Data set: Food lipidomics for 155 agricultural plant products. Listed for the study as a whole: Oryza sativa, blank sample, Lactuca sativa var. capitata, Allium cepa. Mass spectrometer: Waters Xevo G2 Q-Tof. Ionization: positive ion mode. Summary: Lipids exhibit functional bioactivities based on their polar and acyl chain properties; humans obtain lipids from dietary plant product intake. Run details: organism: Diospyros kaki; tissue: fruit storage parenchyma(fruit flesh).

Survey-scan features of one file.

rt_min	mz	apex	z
10.41	125.105	4.4e2	-
10.41	129.104	3.0e2	-
10.41	156.138	2.6e2	-
10.41	149.021	6.4e2	-
10.41	129.101	5.8e2	-
10.41	338.338	4.4e2	-
10.42	183.149	5.3e2	-
10.42	392.291	3.8e2	-
10.42	1057.854	6.3e2	-
10.42	114.093	3.3e2	-
10.43	155.119	3.3e2	-
10.43	188.958	8.0e2	-
10.43	309.218	3.7e2	-
10.43	127.113	3.0e2	-
10.43	1030.822	2.3e2	-
10.45	183.143	3.6e2	-
10.45	195.124	2.4e2	-
10.45	188.953	5.0e2	-
10.45	207.158	3.6e2	-
10.45	1059.852	2.4e2	-
10.45	170.128	8.2e2	-
10.45	149.929	6.9e2	-
10.45	151.121	3.8e2	-
10.45	183.155	2.7e2	-
10.46	156.141	3.9e2	-
10.46	922.878	3.7e2	-
10.47	1059.876	3.3e2	-
10.47	1004.795	3.2e2	-
10.47	167.037	3.0e2	-
10.47	151.095	2.6e2	-
10.48	1034.861	5.1e2	-
10.48	279.159	2.8e2	-
10.48	199.168	4.5e2	-
10.48	142.119	3.5e2	-
10.48	171.134	3.3e2	-
10.49	125.106	7.4e2	-
10.49	114.091	4.0e2	-
10.49	1004.817	2.6e2	-
10.49	1058.859	3.2e2	-
10.49	1034.842	3.0e2	-
10.49	149.025	6.4e2	-
10.49	171.144	6.3e2	-
10.49	338.343	3.1e2	-
10.49	413.264	2.6e2	-
10.50	790.652	3.3e2	-
10.50	129.105	3.0e2	-
10.50	219.172	2.3e2	-
10.50	142.124	3.0e2	-
10.51	151.122	4.4e2	-
10.51	156.137	2.8e2	-
10.51	338.334	4.1e2	-
10.51	141.093	3.0e2	-
10.51	1007.829	2.5e2	-
10.52	1005.822	6.3e2	-
10.53	149.023	5.4e2	-
10.53	155.121	3.6e2	-
10.53	158.151	2.6e2	-
10.53	129.101	4.8e2	-
10.53	207.156	3.3e2	-
10.54	301.217	4.1e2	-
10.54	279.158	2.3e2	-
10.55	1031.842	5.6e2	-
10.55	1060.874	3.9e2	-
10.55	1034.866	3.7e2	-
10.55	949.899	2.9e2	-
10.55	1006.844	6.7e2	-
10.55	1059.891	4.2e2	-
10.57	171.150	5.2e2	-
10.57	209.088	2.6e2	-
10.57	427.380	7.1e2	-
10.57	1005.790	3.1e2	-
10.58	1031.860	4.8e2	-
10.58	114.093	3.1e2	-
10.58	1059.848	3.8e2	-
10.59	183.144	2.9e2	-
10.60	183.153	3.6e2	-
10.60	1006.814	3.2e2	-
10.60	139.127	3.0e2	-
10.60	251.194	3.0e2	-
10.60	1060.855	2.6e2	-
10.60	111.097	2.9e2	-
10.60	118.087	2.4e2	-
10.61	450.352	3.0e2	-
10.62	156.117	2.3e2	-
10.62	149.024	6.4e2	-
10.62	1059.861	3.7e2	-
10.62	156.140	3.1e2	-
10.62	1058.852	3.0e2	-
10.62	1004.816	2.7e2	-
10.64	1032.843	5.4e2	-
10.64	427.368	2.8e2	-
10.64	1033.844	6.1e2	-
10.64	158.156	4.1e2	-
10.65	1005.795	6.3e2	-
10.65	114.096	3.6e2	-
10.65	129.108	3.1e2	-
10.65	207.161	2.4e2	-
10.65	199.171	2.3e2	-
10.65	183.151	5.3e2	-
10.65	1060.875	2.6e2	1
10.66	392.289	5.7e2	-
10.66	151.125	5.2e2	-
10.66	195.128	4.3e2	-
10.66	937.892	3.8e2	-
10.66	948.895	2.6e2	-
10.67	128.107	3.4e2	-
10.67	1031.839	5.7e2	-
10.67	111.093	5.5e2	-
10.67	450.362	2.6e2	-
10.68	1032.868	3.5e2	-
10.68	125.111	5.3e2	-
10.68	209.082	2.5e2	-
10.69	1034.888	3.2e2	-
10.69	790.652	2.7e2	-
10.69	1005.896	4.5e2	-
10.69	978.890	4.1e2	-
10.69	979.880	3.2e2	-
10.70	147.934	7.4e2	-
10.70	338.341	3.3e2	-
10.70	111.099	2.5e2	-
10.70	167.036	4.5e2	-
10.70	517.300	2.8e2	-
10.70	114.092	2.3e2	-
10.71	980.891	4.9e2	-
10.72	427.381	3.9e2	-
10.72	1059.873	5.7e2	-
10.72	139.123	5.2e2	-
10.72	1035.845	3.7e2	-
10.72	1048.909	2.3e2	-
10.73	155.119	4.6e2	-
10.73	1067.709	4.0e2	-
10.73	158.156	2.3e2	-
10.73	301.216	4.8e2	-
10.73	1094.956	2.5e2	-
10.74	1127.061	2.4e2	-
10.74	1045.917	4.1e2	-
10.75	427.381	4.5e2	-
10.75	1068.716	3.4e2	-
10.75	1058.879	3.1e2	-
10.75	1047.894	5.9e2	-
10.75	137.109	4.5e2	-
10.75	450.350	2.6e2	-
10.76	1034.891	4.8e2	-
10.76	129.104	3.3e2	-
10.76	219.173	4.4e2	-
10.76	1049.897	3.4e2	-
10.76	1022.906	2.9e2	-
10.77	1060.864	5.5e2	-
10.77	301.221	3.7e2	-
10.77	207.162	3.5e2	-
10.77	1094.733	3.0e2	-
10.77	981.871	2.8e2	-
10.77	1094.936	2.4e2	-
10.78	1060.886	5.8e2	-
10.78	1048.920	3.2e2	-
10.78	1032.828	3.0e2	-
10.78	171.148	5.9e2	-
10.78	981.835	4.1e2	-
10.78	1048.879	3.3e2	-
10.78	1095.775	2.8e2	-
10.79	1032.878	7.2e2	-
10.79	1007.901	5.6e2	-
10.79	1035.874	4.8e2	-
10.79	1096.726	3.1e2	-
10.79	1069.731	5.7e2	-
10.79	199.173	3.4e2	-
10.79	427.373	2.8e2	-
10.80	1095.741	4.1e2	-
10.80	167.036	3.8e2	-
10.80	1009.846	3.6e2	-
10.80	1032.807	2.7e2	-
10.80	137.108	5.6e2	-
10.80	1061.893	4.5e2	-
10.80	183.153	4.4e2	-
10.80	1074.909	2.8e2	1
10.80	265.152	2.6e2	-
10.80	167.032	2.5e2	-
10.80	1093.736	3.4e2	-
10.81	1094.758	3.4e2	-
10.81	170.148	2.5e2	-
10.82	199.167	2.5e2	-
10.82	1034.847	7.7e2	-
10.82	392.279	4.2e2	-
10.82	129.103	3.6e2	-
10.83	183.148	5.0e2	-
10.83	768.697	2.7e2	-
10.83	1058.845	2.8e2	-
10.83	962.912	2.4e2	-
10.83	301.216	4.9e2	-
10.83	167.035	3.8e2	-
10.83	241.202	2.3e2	-
10.84	1059.845	3.5e2	-
10.84	199.179	2.6e2	-
10.84	142.126	2.6e2	-
10.84	427.381	4.9e2	-
10.84	171.130	2.5e2	-
10.84	1045.862	2.4e2	-
10.84	114.094	2.3e2	-
10.85	183.152	4.8e2	-
10.86	171.146	3.7e2	-
